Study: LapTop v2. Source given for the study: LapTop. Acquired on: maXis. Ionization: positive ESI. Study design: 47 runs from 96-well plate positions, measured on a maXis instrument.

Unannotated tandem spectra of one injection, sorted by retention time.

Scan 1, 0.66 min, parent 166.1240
51.0753 0.071; 51.9717 0.037; 91.0690 0.113; 93.0663 0.065; 102.0601 0.066;
103.0708 1.000; 104.0768 0.073; 105.0774 0.066; 111.0218 0.062; 118.0808 0.065;
120.1018 0.154; 122.1101 0.066; 123.0590 0.042; 128.0253 0.052

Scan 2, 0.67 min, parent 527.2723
147.1387 0.092; 161.0317 1.000; 167.0495 0.171; 168.1133 0.129; 179.0392 0.225;
180.0709 0.094; 182.0859 0.104; 185.0226 0.094; 194.0122 0.094; 197.0590 0.094;
209.7672 0.097; 215.0622 0.139; 237.0553 0.099; 241.1387 0.114; 244.2459 0.097;
246.0518 0.124; 251.1215 0.111; 262.1562 0.109; 267.1348 0.097; 267.2030 0.153;
281.0533 0.149; 283.0471 0.099; 283.1028 0.502; 284.1036 0.196; 299.0714 0.102;
301.1194 0.483; 309.1181 0.097; 319.1308 0.106; 337.1512 0.102; 365.1609 0.094;
385.2313 0.097; 387.2244 0.097; 405.1661 0.153; 415.2467 0.106; 436.1330 0.168;
480.1530 0.102

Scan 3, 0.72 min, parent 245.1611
54.0158 0.038; 66.0291 0.052; 77.9762 0.068; 82.0279 0.047; 86.9685 0.034;
102.9460 0.077; 105.0262 0.073; 105.0699 0.748; 105.9945 0.048; 106.0702 0.052;
123.0850 1.000; 124.0895 0.118; 143.9602 0.042; 161.0425 0.173; 161.0662 0.075;
162.0343 0.041; 168.9515 0.042; 179.0513 0.053; 181.1340 0.041; 207.1861 0.056;
231.2412 0.040

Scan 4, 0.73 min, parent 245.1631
58.9656 0.094; 60.9930 0.072; 78.9112 0.072; 79.9232 0.087; 87.0147 0.068;
90.0534 0.063; 90.9805 0.075; 99.0782 0.062; 102.9738 0.063; 105.0727 0.843;
106.0772 0.062; 110.9589 0.066; 111.8972 0.054; 123.0864 1.000; 124.0945 0.065;
125.0972 0.066; 133.0021 0.063; 137.0542 0.059; 140.9438 0.120; 141.0545 0.054;
143.0576 0.063; 153.1039 0.056; 161.0465 0.075; 178.9467 0.079; 182.0298 0.095;
182.1505 0.065; 199.1683 0.059; 209.0232 0.065; 217.0514 0.062

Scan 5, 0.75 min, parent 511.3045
105.0588 0.100; 108.9155 0.093; 131.0793 0.082; 136.1153 0.076; 145.0742 1.000;
146.0875 0.071; 149.8536 0.089; 150.0898 0.080; 151.1148 0.078; 162.0222 0.076;
163.0744 0.097; 166.1335 0.071; 167.1166 0.095; 171.0471 0.095; 192.1261 0.073;
193.0418 0.076; 195.1335 0.084; 197.0718 0.082; 215.1133 0.107; 224.1102 0.095;
242.1646 0.091; 251.1813 0.080; 265.2049 0.100; 267.1520 0.286; 269.1297 0.175;
271.1374 0.075; 285.1969 0.087; 287.1521 0.177; 292.1232 0.080; 305.1194 0.082;
307.1619 0.087; 307.2098 0.084; 322.0746 0.078; 354.0447 0.102; 387.2552 0.082;
391.2987 0.078

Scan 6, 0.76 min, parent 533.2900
68.0737 0.137; 84.0639 0.121; 103.0694 0.121; 105.0860 0.142; 109.0843 0.113;
121.9745 0.134; 155.0139 0.134; 165.0604 0.113; 167.0529 1.000; 167.0875 0.132;
168.0581 0.140; 179.0506 0.479; 181.1147 0.124; 185.0756 0.148; 190.0430 0.121;
205.0296 0.113; 207.0713 0.116; 235.0626 0.137; 238.0508 0.129; 249.2119 0.134;
251.1337 0.118; 263.1066 0.129; 264.1592 0.129; 265.1945 0.116; 267.1768 0.145;
268.2017 0.137; 272.9776 0.129; 283.1083 0.234; 287.1468 0.118; 289.1225 0.118;
289.1553 0.124; 291.0962 0.229; 297.2080 0.129; 308.3845 0.118; 329.1629 0.124;
413.1803 0.204

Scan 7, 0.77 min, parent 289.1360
85.8934 0.083; 102.9403 0.105; 103.0412 0.140; 103.0743 0.138; 105.0622 0.122;
107.0727 0.120; 107.9552 0.076; 112.0724 0.085; 118.9820 0.085; 119.0731 0.120;
120.0691 0.072; 120.1040 1.000; 121.1061 0.218; 123.0798 0.467; 124.0854 0.105;
131.0247 0.103; 139.0074 0.096; 139.0636 0.105; 146.0917 0.140; 147.0716 0.081;
148.0112 0.120; 154.0868 0.087; 157.1156 0.087; 161.0325 0.072; 165.0297 0.122;
165.0936 0.085; 166.1146 0.242; 167.0695 0.092; 179.0492 0.100; 181.0130 0.085;
189.0917 0.116; 190.8828 0.107; 207.0906 0.087; 208.9984 0.079; 235.0407 0.087;
245.1102 0.072

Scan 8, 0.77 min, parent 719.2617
142.9742 0.074; 147.0185 0.060; 168.0554 0.129; 179.0466 0.063; 181.0960 0.090;
197.1203 0.068; 215.2481 0.068; 220.9306 0.067; 225.0672 0.063; 251.0801 0.063;
283.1071 0.060; 293.9395 0.115; 314.9495 0.065; 321.1272 0.074; 332.2730 0.063;
333.2815 0.063; 355.1499 0.067; 381.0287 0.063; 399.2966 0.067; 400.8279 0.071;
413.2166 0.079; 417.0062 0.063; 424.1621 0.073; 429.1817 0.063; 445.1179 0.063;
463.1917 0.062; 471.1008 0.063; 471.1734 0.070; 473.0846 0.163; 474.1273 0.063;
475.0845 1.000; 476.0890 0.166; 477.0710 0.063; 477.1014 0.073; 504.3048 0.063;
591.5137 0.063

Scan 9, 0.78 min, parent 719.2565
56.9204 0.095; 128.1323 0.102; 159.0010 0.102; 193.1011 0.107; 260.0957 0.104;
267.2154 0.095; 290.9124 0.104; 311.1102 0.097; 311.1698 0.112; 313.9402 0.097;
324.1840 0.099; 336.9901 0.092; 353.0196 0.097; 354.9427 0.092; 360.0939 0.104;
369.0164 0.107; 382.1850 0.099; 402.9992 0.129; 403.4264 0.099; 410.9745 0.095;
423.6609 0.114; 427.1595 0.095; 447.0774 0.095; 454.9876 0.097; 459.2137 0.112;
473.0811 0.320; 474.0894 0.104; 474.9905 0.119; 475.0783 1.000; 476.0849 0.328;
477.0992 0.121; 478.7816 0.131; 492.1039 0.194; 501.1635 0.102; 516.1111 0.102;
519.9719 0.099

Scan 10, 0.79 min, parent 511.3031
120.0783 0.073; 132.1339 0.102; 145.0634 1.000; 151.0023 0.100; 153.0743 0.099;
161.0421 0.082; 167.0929 0.091; 169.0393 0.084; 170.0777 0.075; 177.1308 0.078;
185.0487 0.088; 191.0973 0.084; 194.0058 0.077; 207.1307 0.093; 209.1390 0.077;
219.1076 0.077; 222.2181 0.086; 225.1566 0.077; 235.8833 0.075; 259.7206 0.082;
264.1491 0.088; 267.1317 0.219; 267.2157 0.088; 268.1101 0.086; 268.1361 0.141;
269.1109 0.141; 286.1362 0.075; 294.8807 0.109; 295.1403 0.097; 303.1194 0.080;
305.1516 0.075; 317.0839 0.109; 337.1325 0.102; 354.0216 0.084; 361.3176 0.091;
379.2361 0.113

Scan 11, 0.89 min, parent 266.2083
105.0570 0.667; 114.0151 0.773; 114.1276 0.925; 119.1096 0.652; 129.0334 0.773;
130.1245 0.621; 143.1166 0.712; 153.0811 0.803; 156.0752 0.803; 157.1029 0.697;
159.1509 0.818; 161.1668 0.682; 162.9845 0.652; 165.0219 0.743; 181.1495 0.712;
182.0687 0.652; 187.1183 0.636; 200.0910 0.773; 203.0697 0.743; 204.9130 0.743;
205.0696 0.788; 206.1389 0.697; 207.1996 0.652; 210.9780 0.712; 212.1262 0.636;
212.2074 1.000; 215.0179 0.712; 225.0794 0.849; 226.9959 0.652; 239.1171 0.667;
239.8187 0.728; 239.9943 0.909; 243.0787 0.833; 249.1980 0.728; 251.2193 0.818;
264.2568 0.728

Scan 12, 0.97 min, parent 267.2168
95.0731 0.335; 109.0849 0.256; 109.1263 0.250; 110.0777 0.244; 126.0293 0.284;
134.0744 0.244; 137.0822 0.295; 141.0239 0.295; 151.0995 0.284; 157.1069 0.318;
158.1164 0.256; 159.1056 0.330; 163.1240 0.250; 167.1076 0.250; 169.0075 0.295;
171.1106 0.273; 172.1735 0.295; 178.1635 0.256; 179.0671 0.290; 182.9357 0.312;
197.1080 0.284; 200.8979 0.295; 203.1393 0.261; 205.1594 0.284; 208.0692 0.261;
208.1065 0.330; 217.0593 0.301; 230.1084 0.307; 230.1597 0.347; 243.0515 0.273;
246.1460 0.273; 249.1890 0.528; 251.1978 0.256; 255.0957 0.256; 264.7421 0.290;
265.1847 1.000

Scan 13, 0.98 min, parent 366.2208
77.0065 0.286; 105.0498 0.204; 147.1052 0.265; 159.0655 0.224; 172.0901 0.316;
181.1140 0.209; 183.1282 1.000; 184.1318 0.209; 187.0930 0.311; 188.1062 0.275;
198.1200 0.230; 199.0728 0.235; 199.1794 0.306; 201.0454 0.316; 201.1235 0.265;
203.0895 0.235; 203.1364 0.286; 207.1380 0.230; 207.8169 0.255; 209.1091 0.235;
209.1405 0.214; 211.1324 0.224; 212.1768 0.311; 219.0414 0.311; 226.9011 0.291;
233.0833 0.230; 233.1227 0.332; 234.1623 0.224; 243.1290 0.373; 243.2499 0.240;
256.0844 0.301; 280.0412 0.204; 280.2143 0.219; 281.0804 0.255; 292.7342 0.250;
303.1929 0.240

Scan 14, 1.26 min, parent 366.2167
71.0675 0.417; 112.0530 0.374; 120.0946 0.452; 144.1311 0.400; 146.1080 0.400;
148.1408 0.348; 151.0106 0.356; 165.1127 0.505; 167.0913 0.391; 181.1165 0.495;
183.1288 1.000; 188.0967 0.531; 192.0643 0.417; 197.1101 0.348; 199.1197 0.444;
203.1441 0.365; 204.0834 0.487; 205.0789 0.461; 205.1175 0.469; 207.0920 0.374;
209.1110 0.339; 209.1427 0.435; 211.1346 0.330; 217.0703 0.339; 217.1055 0.383;
217.8914 0.365; 224.1351 0.330; 236.0490 0.409; 237.0920 0.339; 243.1436 0.383;
268.0326 0.339; 303.1644 0.356; 322.2075 0.400; 336.2717 0.365; 349.0073 0.391;
349.1767 0.400

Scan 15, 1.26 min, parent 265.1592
100.0490 0.406; 107.1216 0.301; 122.9752 0.398; 139.0275 0.382; 148.0101 0.317;
149.0863 0.406; 160.9840 0.471; 161.1253 0.382; 162.9276 0.309; 163.0697 0.382;
164.0998 0.342; 165.1153 0.301; 170.8419 0.423; 185.0252 0.342; 186.1061 0.553;
189.9618 0.333; 191.0350 0.342; 191.0790 0.309; 194.1507 0.285; 199.0973 1.000;
205.1131 0.366; 219.1349 0.317; 219.2114 0.325; 219.2379 0.447; 221.1590 0.423;
226.1761 0.358; 231.1527 0.358; 234.1555 0.382; 235.0419 0.317; 247.2291 0.447;
249.1911 0.813; 250.1977 0.325; 255.1300 0.358; 263.1694 0.976

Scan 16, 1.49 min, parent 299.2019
96.9544 0.127; 124.9202 0.139; 127.1213 0.107; 133.0982 0.197; 142.1299 0.113;
143.1179 0.110; 147.1210 0.113; 153.1220 0.121; 154.9187 0.116; 159.1527 0.118;
160.9969 0.110; 163.0793 0.118; 166.1292 0.127; 167.0610 0.133; 179.0647 0.127;
181.0996 0.118; 183.1453 1.000; 184.1107 0.130; 184.1525 0.266; 194.1441 0.139;
196.1053 0.118; 201.1334 0.150; 203.1066 0.121; 229.1318 0.197; 229.9996 0.110;
231.0896 0.159; 237.1294 0.150; 241.1016 0.124; 257.3120 0.142; 257.8354 0.133;
264.9667 0.118; 267.1497 0.110; 281.1826 0.118; 297.0398 0.118; 297.2441 0.159;
297.3209 0.127

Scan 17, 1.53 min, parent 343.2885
91.9198 0.090; 105.0538 0.139; 106.0676 0.056; 119.0393 0.061; 127.0658 0.051;
141.0132 0.063; 149.0836 0.051; 151.0153 0.051; 154.1003 0.066; 158.1079 0.076;
160.0518 0.068; 163.1118 0.120; 163.1333 0.073; 173.0952 0.068; 173.1135 0.079;
178.1125 0.079; 181.0947 0.066; 181.1172 0.059; 181.1482 0.135; 182.8975 0.058;
183.1359 1.000; 184.1400 0.131; 184.1826 0.096; 188.0785 0.063; 189.0479 0.054;
191.0739 0.066; 196.9878 0.058; 205.1593 0.059; 210.1426 0.058; 223.1280 0.051;
245.2086 0.055; 258.9543 0.049; 283.1831 0.049

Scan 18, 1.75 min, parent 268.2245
109.1053 0.561; 110.9974 0.631; 125.1200 0.982; 134.9600 0.666; 139.0589 0.561;
140.1091 0.930; 147.1584 0.596; 154.1064 0.771; 161.1223 0.859; 165.1521 0.737;
173.1197 0.631; 179.0329 0.737; 181.0983 0.965; 186.1860 0.649; 197.1421 0.614;
205.0091 0.719; 206.0925 1.000; 207.1902 0.877; 209.0865 0.737; 209.1671 0.701;
211.1765 0.579; 213.8580 0.737; 215.1716 0.859; 223.1106 0.684; 223.1790 0.579;
225.0754 0.579; 230.1063 0.789; 234.0323 0.842; 241.1341 0.701; 249.1882 0.754;
250.1944 0.614; 252.1579 0.719; 256.9742 0.666; 266.1559 0.561; 266.1946 0.561;
266.2987 0.614

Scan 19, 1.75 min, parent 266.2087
76.0527 0.810; 91.0692 0.873; 122.1263 0.476; 123.0642 0.635; 149.1237 0.635;
161.1214 0.588; 163.0251 0.524; 163.1216 0.683; 163.1699 0.556; 165.9761 0.540;
174.0577 0.445; 183.0275 0.921; 184.1349 0.524; 189.0816 0.476; 195.0869 0.683;
199.1912 0.667; 200.1691 0.746; 205.1657 1.000; 206.9555 0.603; 209.1096 0.826;
223.1255 0.714; 223.2503 0.492; 247.1675 0.794; 249.1811 0.699; 250.1891 0.635;
251.1201 0.556; 251.1705 0.571; 251.2335 0.603; 254.9571 0.635; 259.0536 0.540

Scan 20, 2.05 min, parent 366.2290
107.9162 0.507; 110.0900 0.478; 125.0555 0.435; 140.0173 0.565; 151.1069 0.696;
169.0827 0.739; 172.9915 0.957; 181.1153 1.000; 182.1274 0.536; 183.0087 0.377;
183.1357 0.652; 185.0724 0.609; 185.1482 0.507; 187.1886 0.565; 192.1207 0.609;
195.1091 0.638; 197.1560 0.580; 204.0421 0.594; 207.0957 0.435; 223.1407 0.594;
230.1515 0.362; 244.1418 0.362; 246.1844 0.855; 246.8307 0.594; 250.1913 0.536;
260.1045 0.522; 267.0553 0.884; 281.1718 0.870; 289.1437 0.377; 303.2084 0.594;
307.1757 0.565; 308.1105 0.478; 352.0067 0.551; 359.1349 0.464; 359.2895 0.406;
363.9749 0.667

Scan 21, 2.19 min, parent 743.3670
140.0697 0.156; 163.1117 0.138; 185.1157 0.114; 191.1131 0.184; 199.0506 0.147;
211.0026 0.138; 221.0707 0.169; 221.1095 0.132; 272.2163 0.114; 283.1577 0.132;
293.8475 0.117; 313.8594 0.120; 329.0502 0.117; 338.1263 0.132; 352.1530 0.117;
358.1866 0.163; 379.0959 0.132; 383.1491 1.000; 384.1588 0.390; 385.1475 0.129;
387.2077 0.126; 399.1112 0.114; 413.1933 0.117; 415.9872 0.160; 424.1465 0.132;
435.1891 0.114; 445.1350 0.117; 448.1988 0.141; 462.1094 0.135; 466.2953 0.110;
484.0672 0.178; 541.1196 0.117; 567.1589 0.144; 592.3329 0.141; 601.8959 0.123;
710.0740 0.114

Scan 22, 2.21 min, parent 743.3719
52.9480 0.084; 96.9830 0.077; 119.1110 0.147; 125.0942 0.095; 140.0657 0.159;
156.1217 0.100; 185.0852 0.102; 199.0760 0.109; 201.0508 0.093; 205.0919 0.084;
221.0986 0.129; 228.0303 0.075; 235.1541 0.095; 259.1415 0.086; 297.0991 0.107;
302.1627 0.122; 305.1290 0.093; 313.0899 0.131; 327.0425 0.077; 329.0740 0.113;
374.9453 0.095; 377.1666 0.104; 382.2507 0.118; 383.1778 1.000; 384.1747 0.352;
385.1215 0.086; 385.1850 0.100; 398.0720 0.082; 409.1665 0.088; 413.1424 0.082;
426.2234 0.095; 428.2169 0.079; 429.0404 0.086; 442.2559 0.088; 505.1713 0.079;
506.2893 0.086

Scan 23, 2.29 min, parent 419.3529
123.0714 0.335; 143.9808 0.316; 183.0280 0.400; 185.1271 0.258; 187.0968 0.310;
191.1168 0.258; 211.1521 0.316; 217.0590 0.323; 219.1549 0.342; 221.1861 0.245;
223.1552 1.000; 225.1710 0.284; 227.1439 0.245; 231.1204 0.374; 233.1839 0.316;
235.1559 0.245; 237.8379 0.258; 238.1386 0.316; 250.2575 0.342; 259.1342 0.361;
261.1727 0.348; 262.2036 0.271; 267.2219 0.258; 291.0151 0.264; 303.0203 0.355;
307.1329 0.252; 312.8470 0.355; 316.2046 0.387; 340.6828 0.310; 341.7480 0.271;
350.2113 0.368; 355.2497 0.471; 358.1793 0.277; 375.1196 0.258; 390.4289 0.290;
417.1677 0.264

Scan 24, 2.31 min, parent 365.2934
121.1291 0.689; 122.8731 0.918; 138.0460 0.967; 139.0642 0.886; 141.0387 0.803;
152.0918 0.656; 155.0943 1.000; 156.1031 0.935; 167.0977 0.951; 183.1302 0.967;
185.1107 0.820; 191.1301 0.951; 195.0970 0.656; 195.1317 0.754; 205.1108 0.738;
207.1504 0.787; 209.1098 0.672; 223.1320 0.689; 225.0875 0.836; 225.1710 0.656;
243.1381 0.918; 244.1419 0.869; 255.0428 0.656; 275.1720 0.820; 281.1817 0.705;
286.1385 0.738; 299.1531 0.852; 304.2062 0.721; 309.1338 0.820; 348.2813 0.705;
349.2400 0.770; 351.2230 0.689; 356.1633 0.705; 363.2475 0.672; 363.2635 0.918;
363.7504 0.787

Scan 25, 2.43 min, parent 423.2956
47.0235 0.068; 55.9924 0.052; 117.9553 0.052; 120.1031 0.099; 134.0505 0.058;
134.1265 0.055; 157.1298 0.056; 179.1098 0.057; 183.8839 0.057; 184.1158 0.052;
188.1283 0.061; 207.1370 0.079; 209.1270 0.101; 213.1521 0.063; 221.1299 0.057;
221.1685 0.087; 223.1396 1.000; 224.1420 0.195; 225.1546 0.767; 226.1601 0.125;
232.1353 0.052; 241.1869 0.052; 251.1669 0.056; 253.1512 0.075; 254.1172 0.062;
261.1295 0.056; 265.1586 0.066; 267.1669 0.052; 273.1398 0.067; 283.2209 0.052;
291.1463 0.058; 293.1831 0.057; 323.2226 0.056; 366.6763 0.056; 414.2811 0.059;
420.3465 0.152

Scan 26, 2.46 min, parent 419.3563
110.9907 0.234; 115.9600 0.249; 119.0707 0.244; 122.0533 0.268; 127.0734 0.224;
137.0800 0.449; 139.0631 0.322; 144.1058 0.224; 146.0598 0.254; 152.0907 0.210;
153.1864 0.273; 165.1055 0.229; 167.1079 0.264; 176.1173 0.239; 183.1291 0.229;
187.1879 0.244; 191.0658 0.210; 199.0473 0.244; 200.1093 0.239; 206.0974 0.268;
213.9502 0.215; 219.1502 0.234; 221.1116 0.264; 223.1315 1.000; 227.0538 0.224;
233.1189 0.234; 235.0547 0.220; 239.1148 0.254; 246.1554 0.215; 257.1198 0.249;
259.1743 0.244; 277.0976 0.224; 287.1005 0.244; 331.1832 0.220; 340.1125 0.239;
398.3489 0.312

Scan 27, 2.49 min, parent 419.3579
90.0633 0.246; 111.0617 0.251; 116.0905 0.240; 119.0749 0.240; 124.0673 0.240;
125.0839 0.240; 133.0582 0.333; 147.0762 0.219; 158.1241 0.240; 180.1259 0.246;
181.0264 0.246; 181.0612 0.301; 181.1189 0.262; 182.1117 0.317; 191.1495 0.246;
193.0845 0.224; 199.0947 0.246; 205.1306 0.377; 209.1306 0.328; 223.0850 0.251;
223.1373 1.000; 232.1513 0.229; 235.1297 0.229; 239.0557 0.213; 249.1623 0.229;
250.1552 0.219; 251.1777 0.377; 261.8958 0.290; 263.1363 0.213; 265.1595 0.213;
276.2474 0.262; 309.1754 0.311; 329.3193 0.251; 359.2104 0.224; 377.3904 0.219;
401.3251 0.240

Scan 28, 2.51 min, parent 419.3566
95.0448 0.550; 98.9995 0.472; 107.0252 0.472; 113.0683 0.517; 120.1129 0.561;
122.0662 0.604; 123.0736 0.506; 137.0960 1.000; 147.0099 0.472; 153.0899 0.648;
153.1120 0.506; 159.0321 0.539; 161.0321 0.582; 161.1053 0.528; 165.0977 0.472;
167.0891 0.637; 171.2066 0.572; 175.0636 0.670; 177.1113 0.539; 182.0655 0.550;
184.0836 0.615; 195.0844 0.681; 202.1525 0.506; 223.1506 0.539; 235.1565 0.506;
236.0831 0.561; 236.9486 0.494; 252.0847 0.506; 255.1503 0.550; 257.2002 0.494;
261.1842 0.506; 266.2045 0.494; 303.1804 0.561; 310.0489 0.681; 319.1917 0.494;
388.8928 0.659

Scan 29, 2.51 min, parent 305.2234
91.0796 0.100; 94.0669 0.365; 96.1044 0.100; 122.0663 0.268; 123.0704 0.130;
129.1517 0.123; 137.0931 1.000; 138.0938 0.118; 139.0878 0.102; 147.1039 0.133;
148.9889 0.123; 150.1027 0.109; 152.0967 0.258; 153.1081 0.389; 154.1251 0.102;
163.0675 0.109; 165.1088 0.182; 167.1200 0.130; 169.1111 0.102; 177.1140 0.109;
181.1177 0.171; 182.1130 0.111; 189.1200 0.109; 201.0795 0.102; 213.1438 0.100;
214.1063 0.100; 214.1470 0.107; 221.1706 0.102; 225.1365 0.107; 226.0744 0.133;
232.0730 0.100; 255.1821 0.109; 270.1319 0.102; 271.0282 0.114; 289.0938 0.107;
291.2554 0.102

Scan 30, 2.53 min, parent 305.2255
91.1230 0.105; 94.0673 0.312; 103.0811 0.112; 105.0632 0.100; 109.0280 0.145;
122.0696 0.671; 123.0703 0.126; 128.0851 0.102; 129.0027 0.107; 137.0963 1.000;
138.0963 0.300; 139.0997 0.198; 141.1051 0.112; 142.1158 0.100; 142.1774 0.100;
151.0841 0.102; 152.0998 0.124; 153.1093 0.217; 163.1004 0.105; 166.1193 0.121;
170.1153 0.226; 181.1123 0.459; 182.1252 0.121; 183.1277 0.119; 194.1198 0.114;
202.1137 0.109; 211.1340 0.186; 213.1594 0.155; 221.1273 0.112; 225.1287 0.102;
231.1541 0.121; 253.1545 0.105; 258.1562 0.131; 281.0475 0.112; 301.2377 0.105;
303.2083 0.107

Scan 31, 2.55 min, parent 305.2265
58.9856 0.063; 65.0302 0.063; 74.9001 0.068; 92.8737 0.063; 93.0693 0.072;
94.0636 0.228; 107.0782 0.070; 108.0517 0.073; 115.0806 0.104; 117.0451 0.089;
117.0869 0.067; 122.0673 0.627; 123.0732 0.222; 134.9556 0.066; 135.0758 0.083;
136.9265 0.064; 137.0615 0.072; 137.0949 1.000; 138.0991 0.142; 141.1100 0.138;
142.1143 0.106; 147.9805 0.072; 149.0711 0.067; 152.0981 0.188; 153.1082 0.100;
154.1114 0.077; 165.1132 0.084; 181.1085 0.139; 184.1402 0.133; 185.1184 0.067;
195.1206 0.077; 197.1110 0.089; 198.1434 0.064; 214.1676 0.070; 225.1159 0.067;
242.1630 0.071

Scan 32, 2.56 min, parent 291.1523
69.8971 0.189; 82.9793 0.111; 83.0772 0.142; 91.0790 0.128; 95.0795 0.130;
98.8684 0.106; 105.0978 0.104; 106.1091 0.137; 111.0766 0.142; 115.0387 0.142;
115.0835 0.288; 118.0702 0.121; 119.0806 0.312; 123.0772 1.000; 124.0813 0.182;
129.1061 0.116; 131.0818 0.177; 132.1130 0.118; 133.1091 0.123; 137.0615 0.102;
139.0733 0.468; 140.0733 0.118; 142.1318 0.102; 147.0788 0.246; 147.1085 0.154;
151.0786 0.111; 159.1272 0.106; 160.1021 0.106; 161.1053 0.329; 162.1053 0.123;
163.0806 0.140; 163.1155 0.104; 165.1019 0.208; 173.1008 0.125; 179.1146 0.310;
229.1530 0.111

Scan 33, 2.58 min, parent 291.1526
99.9793 0.084; 103.0771 0.065; 104.0789 0.126; 105.0527 0.095; 111.0637 0.314;
115.0744 0.144; 119.0712 0.125; 120.0729 0.070; 123.0669 1.000; 131.0993 0.064;
132.0706 0.075; 139.0654 0.610; 140.0712 0.079; 143.0770 0.173; 143.9978 0.061;
146.0766 0.072; 147.0691 0.164; 148.0711 0.135; 152.0633 0.069; 155.0825 0.062;
161.0025 0.062; 161.0881 0.069; 165.0866 0.130; 169.1314 0.069; 174.1097 0.068;
179.0830 0.062; 186.1883 0.076; 188.0899 0.062; 190.1217 0.061; 205.0885 0.072;
207.1053 0.089; 207.1699 0.064; 209.0575 0.062; 215.1042 0.068; 218.1922 0.061;
286.0515 0.061

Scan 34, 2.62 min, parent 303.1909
47.0094 0.039; 53.0801 0.042; 57.0403 0.045; 94.0677 0.224; 95.0690 0.092;
103.0341 0.050; 107.0808 0.075; 109.0635 0.045; 122.0705 0.990; 123.0761 0.059;
129.1039 0.039; 135.0807 0.044; 137.0988 1.000; 137.1346 0.054; 138.1013 0.152;
141.1111 0.046; 151.0788 0.066; 152.1044 0.283; 153.1120 0.096; 163.1007 0.040;
165.1094 0.055; 166.1208 0.048; 169.1154 0.120; 170.1080 0.056; 170.1287 0.070;
179.1093 0.041; 181.1152 0.172; 182.1246 0.065; 197.0037 0.042; 197.1178 0.120;
209.1160 0.077; 213.1531 0.086; 217.0741 0.040; 218.1860 0.042; 241.1272 0.043;
241.1639 0.039

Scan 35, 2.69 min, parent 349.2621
92.8565 0.067; 95.0376 0.150; 95.0794 0.074; 99.0689 0.075; 109.0575 0.157;
110.0678 0.426; 111.0766 0.154; 112.0814 0.056; 115.0839 0.076; 122.0706 0.061;
123.0401 0.069; 123.0757 0.084; 124.0895 0.116; 125.0954 0.792; 126.0965 0.111;
127.0746 0.299; 127.0954 0.090; 139.0790 0.569; 140.0807 0.081; 141.1172 0.063;
142.1017 0.091; 151.0810 0.074; 153.0970 1.000; 154.1062 0.512; 155.0796 0.237;
155.1095 0.071; 157.1400 0.057; 165.1163 0.070; 170.1058 0.215; 182.1162 0.081;
185.1337 0.556; 186.1373 0.145; 187.1437 0.058; 192.1499 0.060; 207.1383 0.087;
211.1342 0.071

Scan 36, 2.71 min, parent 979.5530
185.1341 0.052; 246.2081 0.030; 499.8988 0.034; 501.3004 1.000; 502.3034 0.132;
503.3106 0.103; 560.2538 0.034; 605.3835 0.037

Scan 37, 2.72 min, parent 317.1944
108.0796 0.381; 115.0826 0.207; 121.0957 0.212; 123.0739 0.337; 127.0681 0.205;
133.0603 0.209; 133.1006 0.209; 135.0775 0.228; 136.0498 0.214; 136.0856 0.251;
139.0783 0.286; 149.0573 0.240; 151.0776 0.428; 151.1227 0.198; 152.0833 0.635;
153.0954 0.221; 154.0987 0.240; 155.0688 0.228; 163.0766 0.488; 166.1068 0.670;
167.1125 0.663; 170.1001 0.328; 177.0992 0.237; 178.1083 0.293; 179.0785 0.579;
181.1279 0.277; 182.1013 1.000; 194.1057 0.937; 195.1128 0.323; 197.1302 0.412;
201.0972 0.267; 204.1265 0.279; 205.1029 0.344; 209.1346 0.260; 210.1298 0.198;
263.1623 0.212

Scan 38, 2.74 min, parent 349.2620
58.9135 0.086; 91.0320 0.086; 92.1282 0.078; 93.0531 0.088; 95.0321 0.123;
95.0562 0.095; 107.0672 0.080; 107.0860 0.083; 109.0877 0.081; 110.0589 0.287;
111.0689 0.237; 115.9489 0.089; 122.0661 0.081; 123.0692 0.108; 125.0849 0.385;
126.0852 0.126; 127.0646 0.117; 139.0668 0.395; 153.0856 0.525; 154.0180 0.080;
154.0929 0.711; 155.0661 0.161; 167.1060 0.080; 170.0954 0.255; 173.1510 0.086;
175.0852 0.081; 178.0709 0.091; 185.1198 1.000; 186.1212 0.212; 191.1271 0.091;
204.1334 0.098; 207.1534 0.097; 211.1153 0.084; 212.1162 0.080; 265.1611 0.098;
347.2396 0.115

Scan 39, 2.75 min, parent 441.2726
124.0582 0.459; 127.0350 0.451; 128.0884 0.459; 145.1001 0.427; 157.1375 0.451;
167.0819 0.451; 171.1185 0.508; 172.0850 0.419; 177.0904 0.532; 185.0774 0.613;
185.1174 0.589; 195.1115 0.427; 197.1705 0.750; 199.0428 0.492; 201.0792 0.459;
207.2421 0.484; 209.1198 0.516; 227.1763 0.589; 228.1534 0.435; 229.1668 1.000;
241.1460 0.451; 241.1900 0.879; 251.1727 0.532; 251.2157 0.443; 253.1452 0.677;
259.1366 0.677; 264.1593 0.459; 265.1924 0.734; 292.7614 0.443; 301.0846 0.443;
307.1674 0.613; 326.2439 0.443; 378.3095 0.435; 411.2555 0.459; 435.3144 0.459;
439.3193 0.492

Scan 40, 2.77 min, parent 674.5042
53.0594 0.085; 71.0523 0.076; 123.0665 0.077; 130.0742 0.124; 131.0722 0.092;
137.0934 0.095; 143.1447 0.102; 147.1048 0.360; 161.0984 0.073; 167.1269 0.086;
169.1382 0.099; 181.1330 0.140; 183.0624 0.080; 183.1539 0.079; 187.1233 0.086;
206.0897 0.077; 217.1569 0.076; 227.1518 0.073; 233.1711 0.275; 244.1770 1.000;
245.1801 0.245; 251.1730 0.082; 261.1760 0.163; 301.1145 0.076; 311.1978 0.090;
337.1756 0.082; 376.1717 0.074; 407.2528 0.104; 408.2784 0.099; 413.7169 0.079;
414.2379 0.105; 431.3070 0.133; 453.2594 0.080; 460.2933 0.082; 491.2597 0.080;
504.3373 0.227
